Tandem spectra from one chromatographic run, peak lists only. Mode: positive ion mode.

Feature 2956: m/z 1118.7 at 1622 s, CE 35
623.1 <0.223>
665.6 <0.180>
667.1 <0.215>
681.4 <0.187>
692.0 <0.200>
739.3 <0.224>
784.0 <0.173>
794.3 <0.178>
811.2 <0.480>
824.5 <0.420>
906.5 <0.532>
915.5 <0.219>
917.4 <0.257>
923.2 <0.331>
940.9 <0.424>
942.1 <0.244>
949.3 <0.179>
955.6 <0.189>
957.3 <0.253>
958.5 <0.301>
968.1 <0.389>
971.9 <0.413>
987.9 <0.228>
1030.0 <0.333>
1059.2 <0.296>
1059.6 <0.266>
1075.4 <0.214>
1089.5 <0.232>
1089.8 <0.176>
1091.2 <0.215>
1094.4 <0.716>
1098.6 <0.184>
1098.8 <0.329>
1099.0 <0.290>
1100.7 <0.184>
1101.4 <1.000>

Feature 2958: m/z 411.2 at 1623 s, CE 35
184.9 <0.264>
234.0 <1.000>
244.9 <0.218>
248.9 <0.555>
249.1 <0.806>
291.1 <0.314>
319.0 <0.254>
336.1 <0.310>
336.5 <0.262>
341.1 <0.261>
341.7 <0.361>
341.9 <0.283>
343.8 <0.641>
366.7 <0.272>
367.0 <0.379>
368.8 <0.268>
369.0 <0.402>
370.8 <0.309>
378.6 <0.395>
383.0 <0.271>
383.8 <0.385>
384.3 <0.247>
389.9 <0.227>
391.9 <0.465>
392.0 <0.514>
392.2 <0.501>
393.0 <0.538>
393.2 <0.552>
394.2 <0.292>
394.7 <0.281>
398.9 <0.252>
399.8 <0.268>
400.3 <0.305>
402.7 <0.267>
403.0 <0.458>
403.3 <0.501>

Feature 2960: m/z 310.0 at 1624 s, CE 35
174.9 <0.046>
176.9 <0.095>
201.9 <0.142>
203.9 <0.225>
208.0 <0.081>
209.0 <0.113>
210.0 <0.049>
211.0 <0.038>
224.9 <0.032>
240.0 <0.032>
243.9 <0.286>
245.0 <0.224>
246.0 <0.696>
247.0 <0.171>
266.8 <0.087>
267.9 <0.504>
268.9 <0.082>
281.0 <0.115>
281.9 <1.000>
282.9 <0.118>

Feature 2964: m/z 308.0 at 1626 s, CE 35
174.9 <0.118>
180.0 <0.048>
201.9 <0.402>
203.0 <0.034>
203.9 <0.032>
207.9 <0.107>
209.0 <0.119>
210.0 <0.048>
215.9 <0.033>
237.9 <0.041>
244.0 <1.000>
245.0 <0.304>
246.0 <0.035>
265.9 <0.770>
266.9 <0.083>
279.9 <0.979>
280.9 <0.135>
281.8 <0.053>

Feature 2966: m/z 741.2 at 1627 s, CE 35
271.0 <1.000>
272.0 <0.081>
416.9 <0.709>
418.0 <0.097>
578.9 <0.645>
579.9 <0.087>

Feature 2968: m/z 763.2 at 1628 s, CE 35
347.0 <0.229>
348.0 <0.038>
617.0 <1.000>
618.1 <0.323>
619.1 <0.055>

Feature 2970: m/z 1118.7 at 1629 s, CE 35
325.1 <0.224>
511.1 <0.293>
678.1 <0.240>
681.4 <0.287>
788.0 <0.256>
817.7 <0.514>
827.2 <0.280>
854.8 <0.237>
855.4 <0.773>
867.4 <0.299>
872.3 <0.335>
906.3 <0.248>
932.7 <0.328>
958.2 <0.252>
991.1 <0.336>
991.8 <0.284>
998.4 <0.274>
999.3 <0.318>
1018.1 <0.277>
1025.9 <0.493>
1028.2 <0.310>
1039.5 <0.336>
1059.7 <0.222>
1068.3 <0.406>
1071.6 <0.267>
1081.2 <0.406>
1081.6 <0.293>
1082.5 <0.492>
1085.5 <0.254>
1099.0 <0.888>
1100.1 <0.432>
1101.2 <1.000>
1101.5 <0.817>
1104.4 <0.332>
1105.1 <0.614>
1106.3 <0.302>

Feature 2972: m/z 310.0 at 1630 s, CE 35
174.9 <0.067>
176.9 <0.111>
180.0 <0.040>
201.9 <0.131>
202.9 <0.051>
203.9 <0.249>
207.9 <0.046>
209.0 <0.094>
210.0 <0.085>
211.0 <0.055>
224.8 <0.046>
239.8 <0.031>
244.0 <0.366>
244.9 <0.245>
245.9 <0.703>
246.9 <0.197>
266.0 <0.033>
266.8 <0.069>
267.8 <0.688>
268.8 <0.072>
280.9 <0.167>
281.9 <1.000>
282.9 <0.133>

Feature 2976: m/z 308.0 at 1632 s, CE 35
174.9 <0.117>
180.0 <0.042>
201.9 <0.410>
207.9 <0.090>
208.9 <0.101>
209.1 <0.082>
215.9 <0.037>
222.9 <0.037>
237.9 <0.032>
244.0 <1.000>
245.0 <0.249>
245.9 <0.045>
265.9 <0.556>
266.9 <0.068>
279.9 <0.928>
281.0 <0.126>
282.0 <0.031>

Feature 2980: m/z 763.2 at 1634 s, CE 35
347.0 <0.202>
617.1 <1.000>
618.1 <0.286>
619.1 <0.033>

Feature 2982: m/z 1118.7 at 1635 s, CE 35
524.8 <0.147>
557.5 <0.208>
810.8 <0.242>
811.5 <0.178>
821.3 <0.210>
821.8 <0.233>
824.7 <0.226>
841.8 <0.187>
855.0 <0.196>
873.6 <0.201>
884.5 <0.152>
919.1 <0.157>
949.3 <0.173>
962.8 <0.160>
970.8 <0.318>
986.3 <0.268>
997.0 <0.238>
1014.9 <0.302>
1030.5 <0.306>
1046.9 <0.160>
1048.8 <0.156>
1052.9 <0.162>
1053.6 <0.223>
1058.0 <0.507>
1074.2 <0.231>
1079.1 <0.534>
1079.8 <0.152>
1080.0 <0.339>
1083.0 <0.140>
1097.6 <0.409>
1098.0 <0.198>
1100.0 <0.180>
1100.5 <0.261>
1101.4 <1.000>
1102.1 <0.238>
1105.2 <0.491>

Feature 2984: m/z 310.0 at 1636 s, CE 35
174.9 <0.071>
176.9 <0.071>
180.0 <0.032>
201.9 <0.109>
202.9 <0.051>
203.9 <0.243>
208.0 <0.068>
209.0 <0.075>
210.0 <0.048>
211.1 <0.046>
239.8 <0.044>
244.0 <0.337>
245.0 <0.174>
246.0 <0.765>
246.9 <0.177>
265.8 <0.041>
266.9 <0.058>
267.8 <0.632>
268.8 <0.090>
280.9 <0.118>
281.9 <1.000>
282.9 <0.136>

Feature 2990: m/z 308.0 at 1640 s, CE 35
174.9 <0.126>
180.0 <0.036>
201.8 <0.374>
202.9 <0.043>
208.0 <0.109>
209.0 <0.152>
225.1 <0.036>
237.9 <0.040>
243.9 <1.000>
245.0 <0.318>
246.0 <0.036>
265.8 <0.720>
266.9 <0.073>
279.9 <0.948>
281.0 <0.137>
289.1 <0.030>

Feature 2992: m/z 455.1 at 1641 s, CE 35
185.0 <0.105>
226.9 <0.034>
250.0 <0.037>
256.9 <0.044>
267.0 <0.150>
311.0 <0.130>
311.9 <0.031>
329.0 <1.000>
330.0 <0.141>
352.9 <0.111>
354.1 <0.034>
393.1 <0.537>
394.1 <0.094>
395.0 <0.588>
396.0 <0.135>
437.0 <0.120>
443.6 <0.043>

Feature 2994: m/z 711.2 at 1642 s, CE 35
301.0 <0.530>
302.0 <0.100>
463.0 <1.000>
463.9 <0.169>

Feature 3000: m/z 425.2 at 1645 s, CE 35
263.1 <1.000>
264.0 <0.156>

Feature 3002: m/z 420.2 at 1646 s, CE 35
241.0 <1.000>
401.8 <0.035>
402.2 <0.078>
402.5 <0.111>
402.8 <0.085>

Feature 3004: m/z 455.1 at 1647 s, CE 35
185.0 <0.120>
250.0 <0.039>
257.0 <0.135>
267.0 <0.157>
269.0 <0.031>
311.0 <0.201>
329.0 <1.000>
330.0 <0.164>
353.0 <0.120>
393.0 <0.534>
394.0 <0.100>
395.1 <0.564>
396.0 <0.114>
437.1 <0.142>
437.9 <0.043>

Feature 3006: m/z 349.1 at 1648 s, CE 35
103.9 <0.048>
146.9 <0.047>
183.0 <0.060>
185.0 <1.000>
185.9 <0.045>
186.9 <0.449>
188.0 <0.078>
240.8 <0.079>
260.0 <0.059>
265.9 <0.142>
268.0 <0.071>
280.9 <0.063>
283.7 <0.355>
284.2 <0.048>
288.9 <0.044>
297.4 <0.213>
297.9 <0.061>
298.4 <0.111>
302.9 <0.070>
303.1 <0.161>
304.0 <0.046>
305.5 <0.054>
310.5 <0.063>
312.0 <0.059>
318.5 <0.041>
319.1 <0.056>
319.6 <0.106>
320.4 <0.059>
329.9 <0.080>
330.2 <0.049>
330.9 <0.147>
333.0 <0.106>
334.8 <0.047>
339.2 <0.085>
340.1 <0.060>
340.8 <0.086>

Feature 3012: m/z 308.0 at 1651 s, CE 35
174.9 <0.138>
180.0 <0.040>
201.9 <0.303>
202.9 <0.038>
208.0 <0.071>
209.0 <0.122>
222.9 <0.037>
225.0 <0.045>
237.8 <0.034>
243.9 <1.000>
245.0 <0.227>
265.9 <0.643>
266.8 <0.088>
279.9 <0.959>
280.9 <0.106>

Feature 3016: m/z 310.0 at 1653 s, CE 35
174.9 <0.049>
176.8 <0.091>
180.0 <0.039>
201.9 <0.141>
202.9 <0.045>
203.9 <0.232>
208.0 <0.056>
209.0 <0.113>
210.0 <0.052>
211.0 <0.046>
225.0 <0.030>
239.9 <0.045>
244.0 <0.260>
245.0 <0.174>
246.0 <0.642>
247.0 <0.136>
266.9 <0.048>
267.9 <0.730>
268.8 <0.058>
269.0 <0.060>
280.9 <0.140>
281.9 <1.000>
282.9 <0.123>

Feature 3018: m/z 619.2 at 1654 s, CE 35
499.1 <0.104>
511.1 <0.043>
529.1 <0.104>
530.1 <0.038>
583.0 <0.061>
601.0 <1.000>
602.0 <0.313>

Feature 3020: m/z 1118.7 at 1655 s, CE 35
361.2 <0.380>
489.9 <0.280>
582.1 <0.283>
596.0 <0.442>
634.9 <0.202>
674.9 <0.248>
686.0 <0.359>
692.7 <0.253>
728.5 <0.314>
787.7 <0.441>
811.0 <0.203>
820.7 <0.220>
821.4 <0.605>
841.3 <0.471>
854.5 <0.839>
866.9 <0.297>
875.5 <0.300>
926.3 <0.203>
964.2 <0.347>
972.3 <0.208>
985.1 <0.347>
986.4 <0.319>
999.9 <0.201>
1004.1 <0.213>
1005.4 <0.291>
1057.8 <0.475>
1070.8 <0.230>
1081.1 <0.462>
1098.8 <0.232>
1099.0 <0.300>
1099.6 <0.465>
1100.3 <1.000>
1100.9 <0.358>
1101.1 <0.375>
1101.3 <0.699>
1101.7 <0.298>

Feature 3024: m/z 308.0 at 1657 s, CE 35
174.9 <0.119>
201.9 <0.341>
202.9 <0.036>
208.0 <0.103>
209.1 <0.112>
215.9 <0.040>
237.8 <0.036>
244.0 <0.901>
245.0 <0.364>
246.0 <0.041>
265.9 <0.709>
266.9 <0.076>
279.9 <1.000>
280.9 <0.166>

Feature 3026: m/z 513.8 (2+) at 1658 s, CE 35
176.0 <0.202>
221.0 <0.256>
249.0 <0.257>
276.1 <0.252>
389.8 <0.492>
390.2 <0.177>
404.2 <0.160>
431.2 <0.136>
440.2 <0.569>
440.7 <0.224>
441.1 <0.113>
445.3 <0.118>
449.2 <0.161>
474.2 <0.155>
474.6 <0.153>
487.2 <0.168>
487.6 <0.126>
495.7 <0.236>
496.2 <0.380>
496.6 <0.208>
504.8 <1.000>
505.2 <0.645>
505.7 <0.193>
551.2 <0.129>
605.1 <0.119>
623.1 <0.108>
631.1 <0.117>
631.3 <0.109>
751.0 <0.103>
751.2 <0.155>
778.0 <0.163>
778.3 <0.419>
779.4 <0.256>
780.5 <0.108>
879.2 <0.165>
879.4 <0.224>

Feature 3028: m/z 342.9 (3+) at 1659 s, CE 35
120.0 <0.298>
176.0 <0.068>
221.0 <0.149>
249.0 <0.122>
331.1 <0.035>
389.7 <1.000>
390.2 <0.478>
390.7 <0.118>
391.2 <0.035>
431.2 <0.047>
440.2 <0.755>
440.7 <0.309>
441.2 <0.106>
445.1 <0.665>
445.7 <0.386>
449.3 <0.050>

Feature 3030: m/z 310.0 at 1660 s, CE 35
174.9 <0.048>
176.9 <0.092>
201.9 <0.133>
202.8 <0.036>
203.9 <0.227>
204.9 <0.030>
207.9 <0.055>
209.0 <0.074>
210.0 <0.035>
211.0 <0.054>
244.0 <0.270>
245.0 <0.147>
245.9 <0.672>
247.0 <0.180>
266.8 <0.062>
267.8 <0.628>
268.8 <0.075>
280.9 <0.112>
281.9 <1.000>
282.8 <0.118>

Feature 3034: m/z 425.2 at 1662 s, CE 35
184.9 <0.111>
212.9 <0.065>
213.2 <0.068>
263.0 <1.000>
264.0 <0.150>
304.8 <0.055>
305.1 <0.067>
381.1 <0.210>
382.2 <0.046>

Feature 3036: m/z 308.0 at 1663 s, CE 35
174.9 <0.160>
180.0 <0.043>
201.9 <0.319>
202.9 <0.053>
208.0 <0.138>
209.0 <0.129>
216.0 <0.052>
237.9 <0.048>
238.1 <0.040>
243.9 <0.891>
244.9 <0.254>
246.1 <0.041>
265.8 <0.688>
266.8 <0.078>
280.0 <1.000>
281.0 <0.155>

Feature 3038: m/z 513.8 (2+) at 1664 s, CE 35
176.0 <0.277>
220.9 <0.191>
221.1 <0.191>
249.0 <0.170>
276.0 <0.185>
380.0 <0.090>
389.7 <0.488>
390.1 <0.267>
404.1 <0.081>
431.2 <0.080>
440.3 <0.411>
440.6 <0.229>
441.2 <0.088>
449.1 <0.146>
449.6 <0.079>
467.0 <0.105>
474.1 <0.085>
474.3 <0.095>
476.1 <0.095>
487.3 <0.118>
487.8 <0.099>
495.6 <0.117>
496.2 <0.241>
496.8 <0.253>
504.7 <1.000>
505.2 <0.485>
505.7 <0.134>
551.2 <0.167>
605.1 <0.077>
631.2 <0.100>
721.5 <0.084>
751.2 <0.086>
778.3 <0.458>
779.2 <0.226>
879.4 <0.186>
881.3 <0.090>

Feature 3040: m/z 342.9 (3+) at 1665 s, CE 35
119.9 <0.268>
120.9 <0.031>
176.1 <0.085>
221.0 <0.148>
248.9 <0.124>
250.1 <0.037>
297.1 <0.058>
389.6 <1.000>
390.2 <0.524>
390.7 <0.101>
391.1 <0.039>
431.1 <0.055>
431.6 <0.031>
440.2 <0.793>
440.7 <0.459>
441.1 <0.152>
445.2 <0.712>
445.6 <0.419>
446.1 <0.141>
449.1 <0.033>

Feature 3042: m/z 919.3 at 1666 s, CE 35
287.0 <0.919>
432.9 <0.819>
449.0 <0.067>
449.3 <0.038>
594.2 <0.047>
595.0 <1.000>
610.9 <0.038>
741.3 <0.046>
756.9 <0.496>
798.2 <0.030>
866.5 <0.033>
898.5 <0.058>
901.0 <0.051>
903.9 <0.041>

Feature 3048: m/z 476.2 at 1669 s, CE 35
146.9 <0.401>
150.0 <0.093>
165.0 <0.667>
165.9 <0.045>
189.0 <0.232>
206.9 <0.339>
241.1 <0.032>
243.0 <0.094>
258.7 <0.052>
259.0 <0.036>
260.6 <0.052>
261.0 <0.136>
279.0 <1.000>
279.8 <0.038>
280.0 <0.050>
294.9 <0.075>
296.9 <0.170>
308.8 <0.272>
310.0 <0.048>
311.9 <0.112>
325.9 <0.031>
326.3 <0.188>
326.7 <0.368>
327.5 <0.036>
343.9 <0.124>
441.0 <0.031>
458.9 <0.032>

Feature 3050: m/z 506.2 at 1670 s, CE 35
144.9 <0.032>
176.9 <1.000>
178.0 <0.070>
326.6 <0.172>

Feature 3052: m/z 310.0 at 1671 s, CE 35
174.9 <0.090>
176.9 <0.084>
179.9 <0.035>
202.0 <0.117>
202.8 <0.034>
203.0 <0.032>
203.9 <0.223>
208.0 <0.036>
209.0 <0.107>
209.9 <0.048>
211.0 <0.039>
244.0 <0.249>
245.0 <0.228>
246.0 <0.764>
247.0 <0.155>
266.9 <0.068>
267.9 <0.692>
268.9 <0.085>
280.9 <0.093>
281.9 <1.000>
282.9 <0.114>

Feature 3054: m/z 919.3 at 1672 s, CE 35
287.0 <1.000>
329.0 <0.040>
433.0 <0.989>
449.0 <0.070>
577.0 <0.037>
594.8 <0.981>
611.1 <0.036>
704.3 <0.033>
739.3 <0.045>
741.2 <0.040>
742.1 <0.035>
756.2 <0.064>
756.8 <0.465>
770.8 <0.031>
787.9 <0.035>
829.3 <0.032>
836.3 <0.040>
838.7 <0.032>
875.7 <0.033>
900.6 <0.034>
901.0 <0.041>

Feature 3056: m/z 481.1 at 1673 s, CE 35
299.0 <0.040>
317.0 <1.000>
318.0 <0.127>
349.1 <0.064>
439.8 <0.265>
440.8 <0.047>

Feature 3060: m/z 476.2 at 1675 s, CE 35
147.0 <0.349>
148.0 <0.034>
149.9 <0.090>
164.9 <0.588>
165.9 <0.037>
171.1 <0.042>
189.0 <0.235>
206.9 <0.337>
240.8 <0.034>
243.1 <0.092>
258.6 <0.083>
258.9 <0.095>
260.9 <0.131>
279.0 <1.000>
280.0 <0.097>
294.7 <0.078>
294.9 <0.092>
296.9 <0.146>
308.9 <0.365>
311.9 <0.161>
326.2 <0.150>
326.6 <0.392>
327.6 <0.044>
344.0 <0.197>

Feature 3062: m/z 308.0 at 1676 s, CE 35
174.9 <0.116>
180.0 <0.057>
201.9 <0.352>
202.9 <0.046>
207.9 <0.093>
208.1 <0.092>
209.0 <0.135>
222.9 <0.030>
243.9 <1.000>
244.9 <0.271>
265.8 <0.713>
266.8 <0.098>
279.9 <0.990>
281.0 <0.152>

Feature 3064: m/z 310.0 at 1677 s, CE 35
174.9 <0.035>
175.8 <0.030>
176.9 <0.064>
180.1 <0.037>
201.9 <0.114>
203.0 <0.049>
203.9 <0.210>
208.0 <0.054>
209.0 <0.068>
210.0 <0.050>
211.1 <0.048>
224.9 <0.040>
239.9 <0.055>
244.0 <0.346>
245.0 <0.179>
246.0 <0.713>
247.0 <0.150>
247.9 <0.034>
266.9 <0.078>
267.9 <0.589>
268.9 <0.064>
281.0 <0.190>
281.8 <1.000>
282.9 <0.141>

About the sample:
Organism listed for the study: Lotus japonicus
Mass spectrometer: LTQ-FT (Thermo Fisher Scientific)
Sample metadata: ecotype: B-129; organism: Lotus japonicus; tissue: leaf
Dataset: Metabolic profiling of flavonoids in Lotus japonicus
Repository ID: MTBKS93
